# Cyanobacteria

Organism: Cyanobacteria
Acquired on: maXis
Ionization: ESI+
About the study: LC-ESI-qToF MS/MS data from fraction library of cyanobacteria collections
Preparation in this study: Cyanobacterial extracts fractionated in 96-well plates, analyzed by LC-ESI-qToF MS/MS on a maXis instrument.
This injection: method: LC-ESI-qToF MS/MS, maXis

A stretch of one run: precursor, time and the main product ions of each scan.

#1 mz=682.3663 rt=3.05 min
309.144 21%,
335.156 22%,
339.150 39%,
340.152 19%,
353.167 86%,
354.172 35%,
436.206 100%,
437.213 26%,
590.260 12%,
599.277 27%,
602.298 19%,
646.329 68%,
647.339 48%,
680.294 26%

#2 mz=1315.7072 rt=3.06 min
628.301 5%,
632.312 5%,
633.320 2%,
642.312 4%,
644.317 2%,
646.310 6%,
648.304 3%,
660.325 5%,
668.292 100%,
669.295 32%,
670.291 37%,
671.293 14%,
672.297 4%,
682.308 3%

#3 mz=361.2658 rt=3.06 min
104.056 9%,
125.096 9%,
134.020 8%,
156.053 10%,
179.110 10%,
204.952 9%,
229.133 9%,
240.212 9%,
244.247 8%,
285.124 13%,
343.135 15%,
344.125 9%,
345.173 10%,
359.220 100%

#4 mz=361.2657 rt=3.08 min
128.069 10%,
133.100 8%,
147.078 9%,
168.091 8%,
211.036 11%,
212.110 9%,
227.180 14%,
247.036 8%,
257.127 10%,
283.112 10%,
285.122 9%,
331.165 12%,
343.133 9%,
359.219 100%

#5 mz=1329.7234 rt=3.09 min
632.317 7%,
642.315 7%,
646.325 7%,
660.329 9%,
668.293 100%,
669.294 38%,
670.291 39%,
671.296 16%,
672.295 4%,
682.308 87%,
683.312 33%,
684.308 36%,
685.307 12%,
686.308 5%

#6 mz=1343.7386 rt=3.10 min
642.310 3%,
644.314 1%,
646.331 4%,
647.335 2%,
660.326 1%,
682.309 100%,
682.447 1%,
683.311 35%,
684.307 42%,
685.310 16%,
686.309 3%

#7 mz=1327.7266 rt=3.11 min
642.315 11%,
643.322 9%,
644.312 12%,
645.321 10%,
660.324 8%,
662.324 14%,
668.292 96%,
669.294 36%,
670.291 41%,
671.290 16%,
682.308 100%,
683.311 29%,
684.306 43%,
685.309 13%

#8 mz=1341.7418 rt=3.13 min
628.305 3%,
640.236 3%,
642.315 4%,
646.323 5%,
649.337 3%,
660.332 6%,
668.287 4%,
682.308 100%,
683.311 30%,
684.308 41%,
685.307 11%,
686.304 4%,
690.256 4%,
696.260 3%

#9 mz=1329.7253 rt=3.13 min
640.236 8%,
642.318 13%,
644.314 12%,
646.320 20%,
660.330 16%,
662.323 11%,
668.292 93%,
669.295 33%,
670.290 59%,
671.290 25%,
682.307 100%,
683.312 41%,
684.307 45%,
685.305 13%

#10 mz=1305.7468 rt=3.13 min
628.300 95%,
629.301 21%,
630.297 57%,
642.316 65%,
643.316 28%,
644.315 39%,
646.319 100%,
647.322 41%,
648.310 24%,
660.323 57%,
661.323 25%,
662.323 29%,
668.291 36%,
682.310 19%

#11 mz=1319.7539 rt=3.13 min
629.289 11%,
642.315 100%,
643.318 37%,
644.316 16%,
645.313 11%,
649.323 13%,
656.296 18%,
660.327 60%,
661.328 33%,
662.323 36%,
663.323 12%,
668.291 33%,
670.289 30%,
682.310 22%

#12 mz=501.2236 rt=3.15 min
177.087 18%,
245.082 12%,
250.147 14%,
279.157 15%,
305.172 17%,
357.212 20%,
363.230 12%,
385.092 15%,
389.235 36%,
395.196 13%,
403.243 36%,
421.257 100%,
422.260 26%,
484.284 18%

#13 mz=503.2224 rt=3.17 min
205.119 16%,
206.119 15%,
212.126 15%,
305.171 41%,
306.173 27%,
359.206 15%,
385.104 16%,
387.104 15%,
389.228 26%,
403.247 17%,
405.264 23%,
421.256 100%,
422.264 38%,
501.182 66%

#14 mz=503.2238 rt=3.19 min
177.089 15%,
193.080 12%,
205.119 29%,
250.150 15%,
289.173 12%,
305.169 21%,
363.212 16%,
385.096 15%,
389.228 46%,
403.249 23%,
421.253 100%,
422.258 30%,
423.265 14%,
501.182 71%

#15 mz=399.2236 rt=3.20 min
95.097 5%,
123.081 5%,
185.137 6%,
203.099 8%,
237.034 5%,
268.221 6%,
309.126 5%,
321.166 5%,
353.146 100%,
354.148 17%,
355.239 5%,
371.173 5%,
396.235 6%,
397.228 9%

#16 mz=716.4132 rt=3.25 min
154.087 80%,
194.079 19%,
249.091 18%,
254.139 34%,
294.127 15%,
303.115 21%,
350.149 23%,
389.200 18%,
450.211 15%,
454.179 15%,
698.341 100%,
699.346 54%,
700.344 53%,
714.261 45%

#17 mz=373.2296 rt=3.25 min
105.072 57%,
161.094 84%,
193.081 75%,
215.105 50%,
229.124 74%,
261.145 94%,
262.151 53%,
331.176 55%,
336.180 54%,
341.057 61%,
341.214 62%,
343.189 53%,
345.200 54%,
371.179 100%

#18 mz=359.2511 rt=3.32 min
128.062 29%,
133.098 32%,
141.067 48%,
169.096 48%,
185.131 29%,
191.073 29%,
216.086 29%,
228.182 29%,
273.086 30%,
301.208 30%,
331.099 30%,
339.195 50%,
357.131 35%,
357.201 100%

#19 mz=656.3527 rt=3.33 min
116.070 7%,
198.112 7%,
224.048 16%,
244.132 12%,
254.127 3%,
276.159 11%,
280.109 13%,
312.140 3%,
413.186 3%,
610.287 4%,
640.289 5%,
642.314 100%,
643.318 16%,
656.345 3%

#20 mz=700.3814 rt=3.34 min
116.069 9%,
228.139 9%,
238.106 12%,
299.157 13%,
308.102 11%,
373.193 11%,
405.162 8%,
652.262 16%,
682.309 100%,
683.312 50%,
684.305 40%,
685.314 17%,
686.303 9%,
698.277 16%

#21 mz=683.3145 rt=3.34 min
224.086 77%,
249.083 85%,
277.105 55%,
339.114 59%,
339.146 51%,
353.115 77%,
355.103 72%,
436.200 51%,
449.145 100%,
450.150 50%,
521.198 50%,
599.260 55%,
680.260 66%,
681.274 76%

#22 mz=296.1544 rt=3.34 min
156.092 65%,
168.085 88%,
171.116 56%,
172.079 87%,
181.092 85%,
183.068 57%,
197.102 61%,
199.115 87%,
213.074 100%,
219.071 56%,
240.141 63%,
245.115 91%,
255.078 59%,
279.233 70%

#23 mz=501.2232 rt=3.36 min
193.081 15%,
241.160 8%,
289.175 22%,
305.172 17%,
338.130 7%,
385.097 11%,
389.224 8%,
403.243 12%,
417.218 10%,
419.240 23%,
420.239 9%,
421.256 100%,
422.259 30%,
499.165 19%

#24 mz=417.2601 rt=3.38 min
157.081 23%,
186.083 16%,
233.126 20%,
265.089 20%,
265.196 20%,
302.186 25%,
325.666 16%,
339.192 45%,
339.248 17%,
341.207 37%,
342.207 17%,
359.220 100%,
360.219 25%,
415.209 60%

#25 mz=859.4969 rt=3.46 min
199.097 46%,
214.122 100%,
241.132 41%,
281.166 97%,
282.168 49%,
283.153 50%,
288.232 43%,
381.214 69%,
382.206 42%,
792.381 46%,
841.412 80%,
842.406 45%,
843.416 62%,
844.430 40%

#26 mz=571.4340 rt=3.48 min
93.975 24%,
100.111 97%,
172.097 24%,
213.200 24%,
237.107 25%,
241.191 37%,
245.078 24%,
331.200 56%,
349.193 24%,
354.274 100%,
384.149 27%,
405.173 28%,
486.200 25%,
534.748 27%

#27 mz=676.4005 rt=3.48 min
176.120 24%,
249.087 24%,
256.075 26%,
265.086 24%,
316.130 64%,
379.193 36%,
457.174 24%,
477.721 24%,
554.230 100%,
614.311 24%,
632.292 41%,
656.301 35%,
657.291 30%,
658.313 29%

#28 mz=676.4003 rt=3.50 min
249.084 28%,
277.117 32%,
295.128 29%,
311.085 32%,
316.130 32%,
317.131 24%,
339.153 40%,
411.181 27%,
457.181 30%,
510.203 26%,
554.228 100%,
633.300 24%,
658.332 39%,
673.336 26%

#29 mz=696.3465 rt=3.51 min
145.108 32%,
149.122 33%,
242.103 33%,
292.135 33%,
321.140 59%,
361.655 36%,
366.160 36%,
537.278 38%,
652.255 38%,
674.308 33%,
678.266 47%,
693.384 100%,
694.269 42%,
694.370 35%

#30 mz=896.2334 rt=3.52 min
188.126 24%,
243.135 23%,
264.161 26%,
269.151 23%,
386.160 23%,
419.232 24%,
541.953 25%,
541.998 36%,
583.069 22%,
876.142 31%,
878.140 28%,
882.153 26%,
894.152 100%,
894.504 23%

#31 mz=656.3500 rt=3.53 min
116.072 20%,
224.045 24%,
244.131 30%,
256.132 16%,
280.107 17%,
292.115 14%,
294.168 15%,
373.196 11%,
508.246 11%,
608.272 10%,
609.273 11%,
640.299 10%,
642.314 100%,
643.321 17%

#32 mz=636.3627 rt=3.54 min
174.095 14%,
244.132 33%,
269.161 15%,
287.163 16%,
298.115 18%,
422.186 16%,
549.297 16%,
584.254 16%,
615.291 23%,
616.298 100%,
617.304 50%,
618.299 24%,
619.298 22%,
634.307 14%

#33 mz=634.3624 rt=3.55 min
147.078 8%,
264.157 15%,
280.104 9%,
281.120 9%,
582.252 28%,
583.262 17%,
584.261 18%,
614.280 45%,
615.282 14%,
616.297 100%,
617.298 19%,
618.295 34%,
619.297 12%,
632.299 10%

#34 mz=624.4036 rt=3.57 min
147.115 7%,
175.113 8%,
202.125 8%,
230.125 7%,
232.170 15%,
258.148 30%,
373.216 13%,
531.321 8%,
574.312 62%,
575.319 16%,
577.310 7%,
606.338 100%,
607.344 45%,
608.349 11%

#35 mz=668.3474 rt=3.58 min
228.083 28%,
291.118 32%,
325.138 55%,
339.152 63%,
401.234 29%,
422.194 100%,
506.262 27%,
585.252 34%,
632.315 61%,
649.766 30%,
651.260 31%,
652.260 31%,
654.312 33%,
666.279 83%

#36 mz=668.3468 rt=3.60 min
262.144 17%,
281.112 14%,
321.137 16%,
325.130 14%,
339.153 30%,
422.193 21%,
585.258 20%,
589.289 14%,
614.274 17%,
618.209 14%,
632.308 32%,
665.245 14%,
666.275 100%,
666.402 16%

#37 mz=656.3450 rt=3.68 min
163.114 12%,
190.084 15%,
244.131 23%,
276.156 19%,
280.111 30%,
325.134 16%,
344.169 19%,
410.193 14%,
609.279 19%,
624.269 21%,
625.260 13%,
640.291 24%,
642.312 100%,
643.318 29%

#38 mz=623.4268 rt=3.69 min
149.094 15%,
159.116 14%,
212.108 12%,
258.144 11%,
303.164 13%,
520.280 100%,
521.278 30%,
574.309 16%,
595.320 10%,
604.281 10%,
606.341 18%,
608.351 11%,
610.333 14%,
621.385 12%

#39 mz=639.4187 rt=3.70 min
232.171 28%,
233.170 24%,
258.145 23%,
275.146 14%,
373.209 15%,
588.324 62%,
589.329 24%,
591.352 14%,
594.222 15%,
612.260 17%,
618.291 21%,
620.353 100%,
621.357 37%,
626.271 18%

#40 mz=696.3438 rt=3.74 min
224.089 41%,
249.082 53%,
398.133 65%,
443.163 42%,
450.178 91%,
540.217 74%,
599.229 51%,
634.246 32%,
635.267 53%,
640.225 40%,
652.260 51%,
678.274 100%,
679.279 58%,
680.278 45%

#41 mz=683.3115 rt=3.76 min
224.088 28%,
249.083 37%,
277.118 27%,
321.142 39%,
339.150 40%,
340.134 24%,
443.166 25%,
449.141 35%,
483.194 100%,
539.213 32%,
581.223 24%,
599.234 47%,
600.243 33%,
601.230 29%

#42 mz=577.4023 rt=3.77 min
118.126 66%,
226.036 68%,
253.075 61%,
255.092 70%,
267.123 74%,
271.171 70%,
373.078 63%,
391.023 62%,
415.948 72%,
436.532 61%,
447.147 63%,
448.170 83%,
484.261 67%,
499.160 100%

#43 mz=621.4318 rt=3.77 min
109.030 42%,
143.084 50%,
168.062 45%,
212.148 57%,
290.206 43%,
295.115 45%,
419.470 54%,
423.195 52%,
463.253 67%,
503.170 46%,
520.274 100%,
533.078 43%,
599.195 43%,
602.289 52%

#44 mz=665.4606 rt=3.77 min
116.070 25%,
224.045 22%,
249.079 25%,
276.159 27%,
282.106 23%,
339.160 38%,
422.193 21%,
612.272 24%,
613.263 26%,
626.313 29%,
643.308 23%,
644.312 100%,
645.310 59%,
646.284 40%

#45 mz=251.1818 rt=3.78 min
91.061 49%,
108.091 48%,
123.002 47%,
137.070 46%,
147.123 59%,
158.046 49%,
181.088 46%,
189.101 100%,
194.902 49%,
209.111 51%,
215.065 48%,
218.108 51%,
235.173 51%,
235.212 48%

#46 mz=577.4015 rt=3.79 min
198.140 71%,
227.037 61%,
256.113 62%,
271.095 69%,
282.091 60%,
295.091 62%,
330.653 64%,
419.217 100%,
419.336 61%,
420.037 61%,
451.542 76%,
473.502 65%,
497.159 67%,
573.506 68%

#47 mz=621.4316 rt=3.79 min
183.070 47%,
185.161 39%,
232.162 37%,
250.193 41%,
288.058 48%,
339.217 38%,
437.220 40%,
438.188 38%,
439.222 38%,
449.722 43%,
486.291 39%,
574.324 88%,
600.259 44%,
606.342 100%

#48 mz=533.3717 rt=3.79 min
151.009 73%,
186.157 73%,
196.064 71%,
287.090 79%,
292.121 73%,
301.117 76%,
331.098 75%,
333.165 83%,
335.206 71%,
338.803 84%,
376.206 100%,
398.173 78%,
473.667 79%,
491.130 76%

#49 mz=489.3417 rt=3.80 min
159.003 63%,
187.087 70%,
235.137 65%,
239.040 73%,
239.169 61%,
261.145 76%,
288.920 63%,
319.137 66%,
330.092 67%,
342.126 66%,
348.124 79%,
350.111 65%,
387.047 63%,
487.266 100%

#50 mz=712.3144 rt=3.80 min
148.077 8%,
156.099 9%,
256.096 8%,
553.929 9%,
555.230 8%,
666.273 16%,
692.287 16%,
694.274 9%,
696.306 13%,
696.372 9%,
709.443 28%,
710.165 8%,
710.299 100%,
710.437 19%

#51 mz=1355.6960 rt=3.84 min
680.292 41%,
681.292 19%,
682.290 25%,
683.283 6%,
694.276 6%,
696.209 12%,
696.285 100%,
697.211 4%,
697.288 38%,
698.210 10%,
698.284 62%,
699.216 5%,
699.286 15%,
700.299 7%

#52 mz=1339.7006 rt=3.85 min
608.273 2%,
610.275 2%,
658.304 2%,
660.307 2%,
661.310 1%,
662.306 1%,
680.292 100%,
681.295 32%,
682.290 38%,
683.289 12%,
684.282 4%,
685.255 2%

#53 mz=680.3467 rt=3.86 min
279.142 10%,
295.124 15%,
321.142 14%,
339.152 100%,
340.154 23%,
435.200 13%,
529.246 11%,
626.304 10%,
644.313 22%,
645.320 13%,
659.293 11%,
660.307 11%,
662.279 16%,
677.236 11%

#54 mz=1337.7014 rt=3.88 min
608.271 1%,
610.266 1%,
658.308 2%,
659.313 1%,
660.310 2%,
680.292 100%,
681.295 36%,
682.293 32%,
683.290 10%,
684.292 3%,
685.250 1%

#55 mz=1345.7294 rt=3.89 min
608.275 79%,
609.274 29%,
610.269 22%,
640.300 48%,
642.300 18%,
658.310 100%,
659.314 38%,
660.308 51%,
680.292 43%,
681.292 34%,
682.289 81%,
683.290 63%,
684.293 36%,
685.260 18%

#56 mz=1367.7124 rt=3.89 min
612.236 2%,
658.319 2%,
670.305 2%,
680.290 23%,
681.295 9%,
682.289 9%,
683.283 4%,
695.277 2%,
696.211 2%,
696.279 2%,
710.302 100%,
711.305 32%,
712.300 35%,
713.306 14%

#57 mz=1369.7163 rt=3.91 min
170.185 3%,
658.314 4%,
680.296 12%,
681.293 8%,
682.289 13%,
683.289 4%,
694.258 3%,
710.302 100%,
711.303 48%,
712.300 47%,
713.302 19%,
714.213 3%,
714.305 6%,
715.304 4%

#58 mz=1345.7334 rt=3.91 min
608.272 18%,
610.272 10%,
641.301 15%,
642.298 11%,
658.309 49%,
659.314 19%,
660.309 29%,
680.291 32%,
681.293 56%,
682.290 100%,
683.293 67%,
684.296 31%,
685.258 14%,
694.269 9%

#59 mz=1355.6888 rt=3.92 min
548.850 7%,
680.293 38%,
681.287 10%,
682.290 36%,
694.272 36%,
695.288 21%,
696.213 14%,
696.278 100%,
697.284 37%,
698.214 19%,
698.283 45%,
699.219 16%,
699.262 21%,
699.297 19%

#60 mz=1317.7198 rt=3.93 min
608.270 81%,
608.353 10%,
609.279 36%,
610.266 39%,
611.277 16%,
640.296 36%,
641.303 11%,
642.306 15%,
656.288 10%,
658.309 100%,
659.315 35%,
660.309 57%,
661.316 11%,
682.287 11%

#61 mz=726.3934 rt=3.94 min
138.090 67%,
367.178 53%,
396.179 45%,
450.216 48%,
595.300 44%,
646.325 61%,
690.366 67%,
696.291 54%,
697.295 53%,
710.333 82%,
711.325 63%,
712.370 45%,
722.313 70%,
724.310 100%

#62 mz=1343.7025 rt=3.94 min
608.275 2%,
640.305 3%,
642.288 2%,
658.308 5%,
660.308 2%,
680.292 89%,
681.296 47%,
682.290 100%,
683.291 43%,
684.286 11%,
685.263 6%,
686.250 3%,
687.281 2%,
1339.587 4%

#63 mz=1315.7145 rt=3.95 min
345.219 8%,
573.306 8%,
608.272 58%,
609.279 20%,
610.273 24%,
611.275 20%,
628.295 16%,
640.296 30%,
642.300 23%,
658.311 100%,
659.309 34%,
660.307 54%,
661.327 12%,
680.287 11%

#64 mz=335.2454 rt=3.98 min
117.071 63%,
123.119 60%,
149.028 50%,
153.094 100%,
158.114 56%,
163.071 51%,
168.095 54%,
183.117 78%,
190.138 91%,
252.130 57%,
257.973 79%,
263.132 51%,
299.159 79%,
333.201 77%

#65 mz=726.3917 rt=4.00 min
233.087 31%,
277.115 48%,
305.153 35%,
349.174 40%,
367.181 44%,
400.149 43%,
450.217 44%,
555.239 27%,
646.328 100%,
682.308 39%,
684.303 30%,
690.353 86%,
691.355 47%,
710.338 40%

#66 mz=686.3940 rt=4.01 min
249.084 18%,
277.111 11%,
307.121 9%,
321.140 11%,
338.117 9%,
339.151 17%,
449.151 11%,
483.196 17%,
521.205 10%,
577.248 9%,
639.265 12%,
682.291 13%,
683.258 100%,
684.258 93%

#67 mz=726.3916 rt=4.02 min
277.114 31%,
278.121 20%,
305.146 19%,
335.155 19%,
349.175 28%,
367.184 42%,
552.242 20%,
646.328 39%,
682.295 31%,
690.360 100%,
691.358 44%,
692.355 23%,
710.344 28%,
712.341 22%

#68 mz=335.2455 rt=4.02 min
71.103 100%,
141.070 83%,
159.116 88%,
167.077 81%,
184.116 79%,
189.098 88%,
192.079 79%,
203.153 93%,
219.141 83%,
221.190 88%,
237.201 95%,
257.980 81%,
258.277 79%,
333.203 95%

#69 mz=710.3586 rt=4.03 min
227.110 29%,
312.114 41%,
554.246 23%,
615.258 26%,
656.314 40%,
666.280 41%,
688.338 61%,
689.343 61%,
690.341 46%,
691.345 43%,
692.301 42%,
706.351 100%,
707.354 58%,
708.356 32%

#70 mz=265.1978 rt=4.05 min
135.118 32%,
136.044 34%,
145.099 34%,
175.030 42%,
177.128 29%,
183.049 30%,
186.995 31%,
189.093 29%,
198.042 29%,
201.118 35%,
208.091 34%,
236.146 31%,
243.895 30%,
263.124 100%

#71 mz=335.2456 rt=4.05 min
105.004 100%,
183.116 72%,
185.138 88%,
193.023 74%,
215.074 71%,
221.113 70%,
255.191 80%,
275.150 72%,
289.211 91%,
296.892 72%,
299.155 74%,
300.162 86%,
323.070 86%,
333.193 87%

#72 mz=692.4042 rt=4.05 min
175.114 27%,
184.094 21%,
200.111 27%,
210.064 20%,
306.170 26%,
310.120 39%,
316.215 19%,
358.162 21%,
398.130 23%,
643.316 22%,
672.309 19%,
674.343 100%,
675.344 37%,
676.337 41%

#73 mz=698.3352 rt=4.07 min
249.083 12%,
295.123 13%,
335.158 11%,
410.691 7%,
413.187 7%,
450.182 11%,
497.210 9%,
497.249 7%,
676.343 14%,
677.330 11%,
678.339 8%,
694.348 13%,
696.216 9%,
696.286 100%

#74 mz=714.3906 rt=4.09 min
221.030 17%,
265.117 36%,
323.167 17%,
337.173 21%,
555.237 18%,
634.327 35%,
635.345 16%,
672.292 19%,
678.355 65%,
679.367 33%,
692.295 17%,
710.302 31%,
711.304 100%,
712.300 84%

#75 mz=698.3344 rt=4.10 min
132.099 21%,
184.095 15%,
194.078 18%,
312.121 25%,
335.156 19%,
403.247 16%,
497.209 20%,
676.339 37%,
677.347 25%,
680.265 24%,
694.351 17%,
695.350 19%,
696.287 100%,
696.355 18%

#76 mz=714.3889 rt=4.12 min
265.119 18%,
323.158 19%,
324.104 16%,
355.183 21%,
356.188 17%,
500.893 16%,
634.330 32%,
635.327 16%,
678.353 57%,
679.351 17%,
710.297 63%,
711.304 62%,
711.363 18%,
712.299 100%

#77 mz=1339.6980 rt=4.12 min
385.027 2%,
403.248 2%,
573.302 2%,
653.280 2%,
661.302 2%,
680.291 100%,
681.181 2%,
681.294 50%,
682.109 2%,
682.291 45%,
683.291 18%,
684.274 7%,
685.249 7%,
686.247 4%

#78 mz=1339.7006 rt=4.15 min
416.319 3%,
608.277 4%,
638.288 3%,
640.302 4%,
658.298 4%,
680.293 100%,
681.295 37%,
682.293 40%,
683.270 29%,
683.282 29%,
684.280 9%,
685.257 5%,
686.257 6%,
711.336 3%

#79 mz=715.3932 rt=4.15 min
289.069 12%,
334.139 11%,
335.157 16%,
337.162 15%,
371.176 14%,
511.224 11%,
526.242 11%,
555.238 15%,
668.292 11%,
678.359 20%,
699.336 12%,
711.306 18%,
712.302 100%,
713.297 40%

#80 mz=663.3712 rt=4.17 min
230.153 23%,
231.157 12%,
294.106 40%,
312.123 12%,
345.216 14%,
609.278 15%,
610.272 94%,
611.275 35%,
630.301 12%,
642.301 100%,
643.303 64%,
644.309 31%,
660.313 32%,
661.309 16%

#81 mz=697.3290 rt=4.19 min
249.083 88%,
316.877 52%,
353.170 84%,
465.231 55%,
535.216 62%,
652.274 100%,
675.337 49%,
676.342 76%,
677.331 82%,
694.304 74%,
694.347 66%,
695.257 49%,
695.310 71%,
695.347 77%

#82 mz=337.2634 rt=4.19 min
138.062 43%,
139.111 43%,
151.108 33%,
166.099 65%,
167.073 42%,
173.137 34%,
202.092 34%,
237.112 84%,
281.190 61%,
291.228 35%,
293.787 42%,
309.242 37%,
319.228 70%,
335.219 100%

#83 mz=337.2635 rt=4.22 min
137.057 34%,
147.079 34%,
162.140 44%,
175.148 42%,
180.989 38%,
187.145 38%,
237.108 76%,
238.109 50%,
240.121 42%,
257.973 51%,
271.155 37%,
291.119 35%,
319.224 100%,
335.219 98%

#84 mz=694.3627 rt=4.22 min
132.102 37%,
203.106 37%,
299.114 35%,
409.195 35%,
448.202 43%,
497.210 57%,
535.213 39%,
658.322 39%,
665.284 40%,
674.340 100%,
676.296 38%,
677.326 42%,
679.278 36%,
692.347 57%

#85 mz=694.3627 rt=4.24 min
148.092 46%,
185.845 46%,
249.085 100%,
256.116 50%,
307.127 53%,
335.158 79%,
353.171 52%,
392.173 60%,
597.255 59%,
672.336 48%,
674.344 62%,
675.345 59%,
676.339 76%,
692.350 47%

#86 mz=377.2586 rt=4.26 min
91.059 6%,
166.053 6%,
191.072 8%,
202.843 6%,
227.043 9%,
239.130 6%,
244.925 6%,
263.112 5%,
316.912 8%,
346.658 6%,
347.143 6%,
359.218 100%,
360.222 18%,
375.213 12%

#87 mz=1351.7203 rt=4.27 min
608.276 11%,
615.688 10%,
680.291 100%,
681.290 47%,
682.295 36%,
683.295 19%,
685.305 11%,
694.306 93%,
695.309 31%,
696.303 25%,
697.303 22%,
699.249 10%,
701.334 9%,
1115.044 11%

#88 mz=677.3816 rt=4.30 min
230.154 29%,
256.134 15%,
294.105 29%,
295.107 15%,
313.176 13%,
623.288 19%,
624.288 94%,
625.288 41%,
655.319 16%,
656.314 100%,
657.314 61%,
658.317 18%,
674.326 40%,
675.326 16%

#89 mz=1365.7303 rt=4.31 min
223.873 4%,
297.369 4%,
527.051 4%,
680.287 5%,
694.308 100%,
695.307 46%,
696.303 35%,
697.302 15%,
698.260 6%,
699.300 5%,
701.311 4%,
710.304 5%,
712.221 5%,
712.291 8%

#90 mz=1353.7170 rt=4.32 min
677.376 10%,
680.292 62%,
681.296 52%,
682.294 64%,
683.248 21%,
683.294 12%,
684.287 9%,
686.266 12%,
690.270 11%,
694.306 100%,
695.309 65%,
696.302 36%,
697.295 20%,
698.286 11%

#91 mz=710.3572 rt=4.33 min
166.060 52%,
246.147 52%,
249.081 60%,
292.204 47%,
353.165 48%,
554.230 52%,
613.243 69%,
627.271 55%,
628.987 51%,
666.270 48%,
667.290 72%,
692.278 100%,
693.282 58%,
707.367 64%
